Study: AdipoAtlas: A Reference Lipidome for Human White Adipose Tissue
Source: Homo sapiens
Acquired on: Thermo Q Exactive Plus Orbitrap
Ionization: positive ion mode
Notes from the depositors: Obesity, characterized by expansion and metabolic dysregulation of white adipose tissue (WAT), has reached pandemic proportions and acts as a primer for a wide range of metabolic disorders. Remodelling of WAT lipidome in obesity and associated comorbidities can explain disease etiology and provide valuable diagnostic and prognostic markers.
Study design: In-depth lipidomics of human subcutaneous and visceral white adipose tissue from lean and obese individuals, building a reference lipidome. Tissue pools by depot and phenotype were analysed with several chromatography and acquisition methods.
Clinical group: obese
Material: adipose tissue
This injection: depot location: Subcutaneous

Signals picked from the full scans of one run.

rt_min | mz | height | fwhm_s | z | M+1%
1.01 | 460.319 | 1.3e6 | 15 | 2 | 58
1.01 | 674.505 | 1.0e6 | 8 | 1 | 41
1.01 | 902.605 | 4.7e5 | 13 | - | -
1.01 | 488.307 | 4.0e5 | 7 | - | -
1.01 | 185.112 | 3.5e5 | 11 | - | -
1.01 | 474.837 | 3.2e5 | 6 | - | -
1.01 | 191.103 | 2.7e5 | 12 | - | -
1.01 | 605.551 | 2.5e5 | 9 | - | -
1.01 | 265.196 | 2.4e5 | 5 | - | -
1.02 | 163.098 | 1.4e6 | 3 | - | -
1.02 | 165.114 | 1.3e6 | 4 | - | -
1.02 | 197.038 | 9.0e5 | 10 | - | -
1.02 | 192.124 | 8.1e5 | 5 | - | -
1.02 | 766.559 | 5.0e5 | 9 | - | -
1.02 | 204.124 | 3.6e5 | 22 | - | -
1.02 | 973.738 | 3.5e5 | 17 | - | -
1.02 | 463.378 | 3.0e5 | 14 | - | -
1.02 | 505.360 | 2.4e5 | 6 | - | -
1.02 | 344.316 | 2.4e5 | 7 | - | -
1.02 | 236.165 | 2.1e5 | 6 | - | -
1.03 | 192.160 | 1.6e6 | 15 | - | -
1.03 | 748.532 | 3.5e5 | 8 | - | -
1.03 | 512.398 | 2.6e5 | 3 | - | -
1.04 | 474.335 | 5.0e5 | 12 | - | -
1.04 | 239.144 | 2.8e5 | 3 | - | -
1.05 | 462.343 | 8.3e5 | 13 | 1 | 30
1.05 | 474.291 | 4.1e5 | 9 | - | -
1.05 | 344.172 | 3.1e5 | 10 | - | -
1.05 | 670.474 | 2.8e5 | 11 | - | -
1.06 | 742.561 | 2.2e6 | 7 | 1 | 41
1.06 | 732.547 | 1.6e6 | 9 | - | -
1.06 | 874.573 | 1.3e6 | 12 | 1 | 52
1.06 | 764.543 | 8.9e5 | 8 | 1 | 43
1.06 | 660.490 | 8.9e5 | 7 | 1 | 39
1.06 | 767.535 | 6.6e5 | 7 | 1 | 37
1.06 | 358.244 | 6.6e5 | 11 | - | -
1.06 | 569.542 | 6.5e5 | 7 | - | -
1.06 | 464.228 | 5.8e5 | 5 | 1 | 40
1.06 | 656.458 | 4.8e5 | 5 | - | -
1.06 | 448.327 | 4.6e5 | 15 | - | -
1.06 | 477.329 | 4.5e5 | 11 | - | -
1.06 | 758.581 | 3.6e5 | 7 | - | -
1.06 | 872.630 | 3.5e5 | 4 | - | -
1.06 | 544.297 | 3.5e5 | 15 | - | -
1.06 | 461.322 | 3.4e5 | 11 | - | -
1.06 | 816.641 | 3.2e5 | 7 | - | -
1.06 | 752.517 | 2.5e5 | 9 | - | -
1.06 | 903.608 | 2.5e5 | 9 | - | -
1.07 | 288.253 | 6.5e5 | 8 | - | -
1.07 | 487.845 | 2.6e5 | 5 | - | -
1.08 | 328.233 | 9.6e5 | 10 | - | -
1.08 | 432.288 | 2.5e5 | 6 | - | -
1.08 | 788.609 | 2.2e5 | 6 | - | -
1.08 | 167.091 | 2.1e6 | 16 | 1 | 9
1.08 | 766.531 | 1.5e6 | 8 | - | -
1.08 | 746.562 | 8.9e5 | 9 | 1 | 43
1.08 | 321.131 | 7.9e5 | 9 | - | -
1.08 | 818.584 | 7.7e5 | 10 | 1 | 48
1.08 | 246.124 | 7.0e5 | 11 | - | -
1.08 | 447.307 | 5.8e5 | 10 | - | -
1.08 | 733.550 | 4.7e5 | 9 | - | -
1.08 | 176.118 | 4.3e5 | 13 | - | -
1.08 | 450.343 | 4.1e5 | 17 | - | -
1.08 | 846.615 | 3.3e5 | 9 | - | -
1.08 | 402.233 | 3.0e5 | 48 | - | -
1.08 | 656.960 | 2.7e5 | 11 | - | -
1.08 | 215.164 | 2.6e5 | 11 | - | -
1.08 | 549.386 | 2.1e5 | 3 | - | -
1.08 | 634.445 | 2.0e5 | 5 | - | -
1.09 | 460.275 | 1.9e6 | 8 | 1 | 24
1.09 | 411.223 | 5.7e5 | 19 | - | -
1.09 | 269.160 | 3.8e5 | 13 | - | -
1.09 | 245.079 | 3.0e5 | 7 | - | -
1.09 | 412.306 | 2.9e5 | 7 | - | -
1.09 | 498.382 | 2.8e5 | 11 | - | -
1.09 | 395.258 | 2.4e5 | 4 | - | -
1.10 | 878.600 | 3.6e5 | 7 | - | -
1.10 | 317.211 | 2.8e5 | 16 | - | -
1.12 | 496.348 | 7.5e5 | 11 | 2 | 76
1.12 | 718.531 | 4.6e5 | 10 | - | -
1.12 | 509.356 | 4.3e5 | 8 | 2 | 59
1.12 | 418.309 | 2.9e5 | 9 | 2 | 56
1.12 | 286.186 | 2.9e5 | 13 | - | -
1.12 | 150.027 | 2.9e5 | 5 | - | -
1.12 | 381.143 | 2.6e5 | 10 | - | -
1.12 | 167.034 | 2.3e5 | 5 | - | -
1.12 | 302.209 | 2.1e5 | 7 | - | -
1.13 | 790.552 | 2.0e6 | 10 | 1 | 46
1.13 | 482.333 | 1.6e6 | 13 | 2 | 65
1.13 | 404.293 | 8.5e5 | 8 | 2 | 41
1.13 | 863.629 | 8.4e5 | 17 | - | -
1.13 | 161.065 | 4.7e5 | 5 | - | -
1.13 | 439.351 | 4.0e5 | 9 | 2 | 58
1.13 | 202.174 | 4.0e5 | 7 | - | -
1.13 | 670.975 | 2.0e5 | 6 | - | -
1.14 | 255.064 | 4.5e5 | 7 | - | -
1.14 | 244.227 | 3.1e5 | 11 | - | -
1.14 | 286.201 | 3.0e5 | 15 | - | -
1.14 | 217.155 | 2.8e5 | 5 | - | -
1.14 | 588.323 | 2.7e5 | 16 | - | -
1.14 | 422.775 | 4.8e5 | 3 | 2 | 58
1.14 | 811.561 | 4.5e5 | 10 | - | -
1.14 | 192.125 | 4.3e5 | 8 | - | -
1.14 | 563.365 | 3.9e5 | 5 | 3 | 93
1.14 | 467.346 | 3.7e5 | 8 | - | -
1.14 | 518.317 | 3.0e5 | 9 | - | -
1.14 | 249.097 | 3.0e5 | 8 | - | -
1.14 | 177.114 | 2.7e5 | 6 | - | -
1.15 | 862.625 | 1.7e6 | 16 | - | -
1.15 | 429.253 | 9.8e5 | 20 | 1 | 18
1.15 | 414.296 | 9.0e5 | 6 | - | -
1.15 | 404.311 | 6.7e5 | 9 | 2 | 54
1.15 | 358.201 | 4.2e5 | 5 | - | -
1.15 | 448.781 | 3.3e5 | 10 | - | -
1.15 | 483.336 | 2.8e5 | 14 | - | -
1.16 | 230.129 | 2.0e6 | 12 | 1 | 12
1.16 | 788.552 | 7.1e5 | 10 | - | -
1.16 | 298.186 | 5.5e5 | 6 | - | -
1.16 | 521.355 | 4.8e5 | 12 | - | -
1.16 | 704.516 | 4.6e5 | 7 | 1 | 47
1.16 | 423.026 | 4.5e5 | 6 | - | -
1.16 | 402.270 | 4.2e5 | 11 | - | -
1.16 | 714.500 | 3.6e5 | 18 | - | -
1.16 | 425.335 | 3.5e5 | 6 | - | -
1.16 | 159.157 | 2.2e5 | 22 | - | -
1.16 | 520.395 | 2.0e5 | 3 | - | -
1.17 | 203.177 | 3.7e5 | 7 | - | -
1.17 | 470.795 | 2.5e5 | 13 | - | -
1.18 | 397.304 | 1.6e6 | 11 | 2 | 38
1.18 | 215.089 | 3.8e5 | 8 | - | -
1.18 | 692.487 | 3.7e5 | 16 | 2 | 73
1.18 | 214.084 | 3.4e5 | 25 | - | -
1.18 | 414.797 | 3.2e5 | 10 | - | -
1.18 | 183.138 | 3.0e5 | 7 | - | -
1.18 | 281.786 | 2.7e5 | 5 | - | -
1.18 | 338.421 | 2.6e5 | 8 | - | -
1.19 | 158.154 | 1.9e6 | 65 | - | -
1.19 | 504.302 | 1.4e6 | 8 | - | -
1.19 | 440.322 | 1.2e6 | 9 | 2 | 60
1.19 | 568.458 | 1.1e6 | 6 | 1 | 49
1.19 | 328.212 | 9.2e5 | 4 | - | -
1.19 | 810.557 | 8.7e5 | 10 | - | -
1.19 | 918.600 | 8.3e5 | 13 | 1 | 57
1.19 | 776.573 | 8.2e5 | 10 | - | -
1.19 | 269.211 | 8.0e5 | 7 | - | -
1.19 | 828.544 | 8.0e5 | 8 | 1 | 37
1.19 | 468.971 | 6.6e5 | 5 | 3 | 74
1.19 | 204.187 | 6.3e5 | 8 | - | -
1.19 | 351.980 | 6.0e5 | 6 | - | -
1.19 | 155.107 | 5.8e5 | 7 | - | -
1.19 | 334.295 | 5.6e5 | 4 | - | -
1.19 | 330.228 | 5.5e5 | 4 | - | -
1.19 | 790.589 | 5.5e5 | 9 | 1 | 36
1.19 | 789.555 | 5.3e5 | 3 | - | -
1.19 | 317.269 | 5.2e5 | 4 | - | -
1.19 | 512.278 | 5.1e5 | 7 | - | -
1.19 | 281.248 | 5.0e5 | 7 | - | -
1.19 | 239.164 | 4.3e5 | 8 | - | -
1.19 | 390.296 | 4.1e5 | 6 | - | -
1.19 | 494.239 | 3.8e5 | 6 | - | -
1.19 | 678.973 | 3.7e5 | 17 | - | -
1.19 | 301.216 | 3.6e5 | 6 | - | -
1.19 | 283.190 | 3.5e5 | 7 | - | -
1.19 | 356.243 | 3.5e5 | 3 | - | -
1.19 | 227.033 | 3.2e5 | 3 | - | -
1.19 | 418.265 | 2.9e5 | 12 | - | -
1.19 | 270.279 | 2.8e5 | 22 | - | -
1.19 | 423.287 | 2.8e5 | 3 | - | -
1.19 | 293.175 | 2.8e5 | 4 | - | -
1.19 | 344.207 | 2.7e5 | 6 | - | -
1.19 | 946.631 | 2.7e5 | 14 | - | -
1.19 | 323.222 | 2.4e5 | 7 | - | -
1.19 | 318.228 | 2.4e5 | 4 | - | -
1.19 | 151.112 | 2.1e5 | 21 | - | -
1.19 | 270.206 | 2.1e5 | 3 | - | -
1.19 | 221.153 | 2.1e5 | 8 | - | -
1.19 | 328.321 | 2.1e5 | 11 | - | -
1.19 | 703.455 | 2.1e5 | 3 | - | -
1.19 | 277.216 | 2.1e5 | 4 | - | -
1.19 | 454.301 | 2.0e5 | 4 | - | -
1.19 | 483.460 | 2.0e5 | 6 | - | -
1.20 | 299.258 | 6.3e5 | 7 | - | -
1.20 | 169.122 | 6.3e5 | 5 | - | -
1.20 | 313.237 | 6.1e5 | 6 | - | -
1.20 | 454.338 | 5.7e5 | 9 | 2 | 56
1.20 | 700.986 | 4.7e5 | 18 | - | -
1.20 | 267.196 | 4.2e5 | 6 | - | -
1.20 | 333.167 | 3.9e5 | 3 | - | -
1.20 | 241.180 | 3.9e5 | 6 | - | -
1.20 | 196.097 | 3.8e5 | 9 | - | -
1.20 | 285.206 | 3.5e5 | 6 | - | -
1.20 | 308.207 | 3.2e5 | 3 | - | -
1.20 | 199.133 | 3.1e5 | 8 | - | -
1.20 | 195.099 | 3.0e5 | 4 | - | -
1.20 | 332.280 | 2.8e5 | 4 | - | -
1.20 | 315.253 | 2.8e5 | 7 | - | -
1.20 | 187.133 | 2.7e5 | 4 | - | -
1.20 | 459.803 | 2.6e5 | 9 | - | -
1.20 | 271.190 | 2.5e5 | 5 | - | -
1.20 | 173.117 | 2.5e5 | 5 | - | -
1.20 | 223.169 | 2.4e5 | 7 | - | -
1.20 | 193.122 | 2.2e5 | 12 | - | -
1.20 | 201.149 | 2.1e5 | 3 | - | -
1.20 | 284.258 | 2.0e5 | 40 | - | -
1.21 | 202.185 | 5.8e5 | 6 | - | -
1.21 | 358.368 | 4.0e5 | 7 | - | -
1.21 | 209.117 | 3.3e5 | 6 | - | -
1.21 | 307.148 | 3.0e5 | 3 | - | -
1.21 | 281.175 | 3.0e5 | 7 | - | -
1.21 | 214.095 | 2.8e5 | 8 | - | -
1.21 | 243.159 | 2.7e5 | 9 | - | -
1.21 | 302.233 | 2.7e5 | 4 | - | -
1.21 | 298.246 | 2.5e5 | 6 | - | -
1.21 | 299.201 | 2.5e5 | 3 | - | -
1.21 | 411.319 | 2.4e5 | 9 | - | -
1.21 | 257.175 | 2.4e5 | 9 | - | -
1.21 | 417.793 | 2.2e5 | 13 | - | -
1.21 | 272.222 | 1.8e6 | 4 | 1 | 17
1.21 | 469.320 | 5.9e5 | 14 | - | -
1.21 | 213.017 | 4.6e5 | 4 | - | -
1.21 | 531.369 | 3.8e5 | 13 | 2 | 52
1.21 | 215.128 | 3.4e5 | 7 | - | -
1.21 | 215.012 | 2.3e5 | 3 | - | -
1.21 | 256.191 | 2.1e5 | 4 | - | -
1.21 | 632.349 | 2.0e5 | 18 | - | -
1.22 | 185.117 | 2.0e6 | 6 | 1 | 11
1.22 | 273.084 | 1.3e6 | 7 | 1 | 11
1.22 | 254.212 | 8.0e5 | 4 | - | -
1.22 | 436.328 | 7.1e5 | 9 | 1 | 26
1.22 | 184.133 | 3.1e5 | 22 | - | -
1.22 | 505.305 | 2.5e5 | 9 | - | -
1.22 | 319.227 | 2.1e5 | 16 | - | -
1.22 | 202.144 | 2.0e5 | 5 | - | -
1.23 | 165.051 | 1.3e6 | 3 | - | -
1.23 | 159.028 | 1.2e6 | 10 | - | -
1.23 | 207.099 | 6.6e5 | 5 | - | -
1.23 | 350.207 | 6.3e5 | 6 | 2 | 27
1.23 | 518.362 | 6.2e5 | 15 | - | -
1.23 | 239.994 | 4.1e5 | 10 | - | -
1.23 | 230.212 | 4.0e5 | 5 | - | -
1.23 | 281.186 | 3.0e5 | 13 | - | -
1.23 | 408.261 | 3.0e5 | 3 | - | -
1.23 | 241.144 | 2.8e5 | 7 | - | -
1.23 | 862.608 | 2.5e5 | 9 | - | -
1.23 | 254.102 | 2.4e5 | 4 | - | -
1.23 | 215.088 | 2.4e5 | 5 | - | -
1.23 | 428.784 | 2.0e5 | 5 | - | -
1.24 | 834.578 | 1.0e6 | 11 | 1 | 56
1.24 | 461.364 | 8.6e5 | 11 | 2 | 48
1.24 | 270.091 | 8.4e5 | 7 | - | -
1.24 | 433.205 | 6.0e5 | 18 | 1 | 23
1.24 | 966.695 | 5.7e5 | 10 | - | -
1.24 | 183.078 | 4.9e5 | 10 | - | -
1.24 | 261.017 | 4.1e5 | 4 | - | -
1.24 | 565.381 | 3.5e5 | 12 | - | -
1.24 | 422.313 | 3.3e5 | 7 | - | -
1.24 | 330.337 | 3.3e5 | 7 | - | -
1.24 | 715.001 | 3.2e5 | 13 | - | -
1.24 | 762.557 | 3.1e5 | 11 | - | -
1.24 | 777.577 | 2.9e5 | 12 | - | -
1.24 | 236.149 | 2.9e5 | 12 | - | -
1.24 | 207.138 | 2.6e5 | 5 | - | -
1.24 | 216.196 | 2.2e5 | 6 | - | -
1.24 | 344.243 | 2.1e5 | 7 | - | -
1.24 | 446.296 | 2.0e5 | 18 | - | -
1.24 | 460.857 | 2.0e5 | 8 | - | -
1.24 | 179.107 | 2.0e5 | 7 | - | -
1.25 | 542.239 | 9.4e5 | 9 | 1 | 25
1.25 | 504.847 | 7.4e5 | 13 | - | -
1.25 | 372.259 | 6.1e5 | 10 | - | -
1.25 | 383.288 | 3.6e5 | 10 | - | -
1.25 | 272.197 | 3.4e5 | 21 | - | -
1.25 | 258.206 | 3.4e5 | 4 | - | -
1.25 | 240.196 | 2.8e5 | 3 | - | -
1.25 | 750.528 | 2.7e5 | 22 | - | -
1.25 | 447.850 | 2.5e5 | 11 | - | -
1.25 | 309.170 | 2.5e5 | 6 | - | -
1.25 | 372.322 | 2.5e5 | 10 | - | -
1.25 | 257.981 | 2.5e5 | 4 | - | -
1.25 | 249.157 | 2.5e5 | 11 | - | -
1.25 | 175.002 | 2.2e5 | 8 | - | -
1.25 | 821.603 | 2.0e5 | 8 | - | -
1.26 | 374.579 | 5.6e5 | 7 | 3 | 63
1.26 | 476.351 | 4.6e5 | 13 | - | -
1.26 | 537.169 | 3.4e5 | 4 | - | -
1.26 | 518.863 | 3.3e5 | 15 | - | -
1.26 | 492.808 | 2.8e5 | 10 | - | -
1.26 | 281.437 | 2.7e5 | 6 | - | -
1.27 | 436.309 | 1.8e6 | 11 | 2 | 50
1.27 | 255.212 | 1.1e6 | 9 | - | -
1.27 | 182.093 | 7.7e5 | 12 | - | -
1.27 | 291.070 | 6.5e5 | 7 | - | -
1.27 | 171.102 | 4.4e5 | 24 | - | -
1.27 | 568.371 | 3.0e5 | 6 | - | -
1.27 | 489.358 | 2.9e5 | 9 | - | -
1.27 | 728.515 | 2.7e5 | 16 | 2 | 72
1.27 | 341.181 | 2.5e5 | 21 | - | -
1.27 | 504.346 | 1.5e6 | 11 | 1 | 23
1.27 | 165.051 | 1.4e6 | 6 | - | -
1.27 | 426.324 | 9.5e5 | 12 | - | -
1.27 | 944.701 | 8.3e5 | 11 | - | -
1.27 | 491.333 | 7.4e5 | 11 | - | -
1.27 | 700.484 | 6.4e5 | 21 | 1 | 36
1.27 | 447.348 | 6.0e5 | 12 | - | -
1.27 | 854.583 | 4.8e5 | 10 | 1 | 44
1.27 | 279.155 | 4.8e5 | 14 | - | -
1.27 | 820.600 | 3.4e5 | 10 | - | -
1.27 | 278.190 | 3.4e5 | 10 | - | -
1.27 | 561.364 | 3.3e5 | 7 | 2 | 59
1.27 | 994.726 | 3.0e5 | 10 | - | -
1.27 | 301.266 | 2.8e5 | 9 | - | -
1.27 | 460.356 | 2.6e5 | 10 | - | -
1.27 | 751.030 | 2.5e5 | 25 | - | -
1.27 | 271.092 | 2.4e5 | 9 | - | -
1.27 | 500.307 | 2.0e5 | 12 | - | -
1.28 | 429.301 | 2.5e5 | 11 | - | -
1.28 | 259.154 | 2.3e5 | 9 | - | -
1.29 | 160.974 | 2.6e5 | 83 | - | -
1.30 | 348.210 | 2.7e6 | 7 | 1 | 25
1.30 | 970.726 | 2.3e6 | 11 | - | -
1.30 | 968.710 | 2.2e6 | 9 | 1 | 59
1.30 | 419.316 | 2.1e6 | 13 | 1 | 15
1.30 | 380.229 | 2.0e6 | 4 | 1 | 22
1.30 | 255.159 | 1.8e6 | 5 | 1 | 13
1.30 | 272.186 | 1.4e6 | 5 | 1 | 19
1.30 | 972.734 | 7.0e5 | 25 | - | -
1.30 | 365.157 | 6.9e5 | 10 | - | -
1.30 | 350.187 | 4.6e5 | 9 | - | -
1.30 | 180.175 | 4.1e5 | 5 | - | -
1.30 | 208.170 | 3.4e5 | 5 | - | -
1.30 | 245.175 | 2.9e5 | 4 | - | -
1.30 | 341.137 | 2.7e5 | 5 | - | -
1.30 | 218.139 | 2.7e5 | 8 | - | -
1.30 | 161.082 | 2.6e5 | 3 | - | -
1.30 | 277.141 | 2.5e5 | 5 | - | -
1.30 | 474.281 | 2.3e5 | 18 | - | -
1.30 | 163.148 | 2.2e5 | 4 | - | -
1.30 | 956.710 | 2.2e5 | 10 | - | -
1.30 | 499.391 | 2.0e5 | 3 | - | -
1.30 | 165.077 | 2.0e5 | 3 | - | -
1.30 | 478.234 | 2.0e5 | 11 | - | -
1.31 | 185.129 | 1.3e6 | 12 | 1 | 11
1.31 | 289.249 | 6.1e5 | 5 | - | -
1.31 | 330.212 | 5.4e5 | 12 | - | -
1.31 | 962.626 | 5.0e5 | 8 | 1 | 41
1.31 | 737.015 | 4.1e5 | 22 | 2 | 52
1.31 | 285.170 | 3.6e5 | 5 | - | -
1.31 | 282.147 | 3.6e5 | 4 | - | -
1.31 | 455.249 | 3.3e5 | 13 | - | -
1.31 | 967.698 | 3.3e5 | 11 | - | -
1.31 | 327.217 | 3.1e5 | 8 | - | -
1.31 | 940.679 | 2.3e5 | 10 | - | -
1.31 | 416.279 | 2.2e5 | 3 | - | -
1.31 | 906.636 | 2.1e5 | 11 | - | -
1.32 | 996.741 | 2.5e5 | 8 | - | -
1.33 | 412.309 | 5.3e5 | 12 | 2 | 53
1.33 | 309.206 | 4.9e5 | 14 | - | -
1.33 | 426.826 | 4.1e5 | 12 | - | -
1.33 | 187.097 | 4.0e5 | 3 | - | -
1.33 | 237.149 | 3.1e5 | 8 | - | -
1.33 | 181.145 | 2.2e5 | 8 | - | -
1.33 | 251.201 | 2.6e6 | 5 | 1 | 16
1.33 | 473.279 | 1.3e6 | 22 | - | -
1.33 | 462.335 | 1.0e6 | 13 | 2 | 53
1.33 | 419.818 | 9.8e5 | 11 | - | -
1.33 | 548.328 | 7.1e5 | 9 | - | -
1.33 | 191.179 | 4.1e5 | 6 | - | -
1.33 | 984.705 | 3.3e5 | 11 | 1 | 63
1.34 | 448.319 | 2.7e6 | 14 | 2 | 52
1.34 | 246.170 | 2.4e6 | 7 | 1 | 15
1.34 | 971.729 | 1.4e6 | 11 | - | -
1.34 | 986.721 | 9.8e5 | 13 | 1 | 66
1.34 | 795.573 | 6.0e5 | 16 | 1 | 24
1.34 | 878.604 | 5.2e5 | 12 | 1 | 50
1.34 | 433.332 | 5.0e5 | 10 | 2 | 28
1.34 | 946.726 | 4.3e5 | 13 | 1 | 68
1.34 | 302.305 | 2.9e5 | 12 | - | -
1.34 | 723.501 | 2.9e5 | 6 | - | -
1.34 | 476.852 | 2.5e5 | 10 | - | -
1.34 | 540.876 | 2.4e5 | 12 | - | -
1.34 | 816.552 | 2.2e5 | 15 | - | -
1.34 | 945.712 | 2.1e5 | 16 | - | -
1.34 | 313.186 | 2.0e5 | 12 | - | -
1.35 | 416.228 | 1.8e6 | 7 | 1 | 20
1.35 | 477.231 | 6.9e5 | 19 | - | -
1.35 | 243.120 | 4.4e5 | 9 | - | -
1.35 | 251.125 | 4.3e5 | 7 | - | -
1.35 | 688.499 | 4.2e5 | 7 | 1 | 36
1.35 | 958.690 | 3.5e5 | 13 | - | -
1.35 | 197.117 | 3.1e5 | 20 | - | -
1.35 | 948.742 | 2.9e5 | 12 | - | -
1.35 | 790.538 | 2.5e5 | 15 | - | -
1.35 | 759.529 | 2.5e5 | 4 | - | -
1.35 | 358.207 | 2.0e5 | 21 | - | -
1.36 | 227.128 | 1.3e6 | 18 | 1 | 13
1.36 | 262.165 | 4.7e5 | 6 | - | -
1.36 | 215.089 | 3.7e5 | 3 | - | -
1.36 | 609.407 | 2.2e5 | 12 | - | -
1.37 | 208.100 | 6.4e5 | 13 | - | -
1.37 | 230.139 | 3.8e5 | 5 | - | -
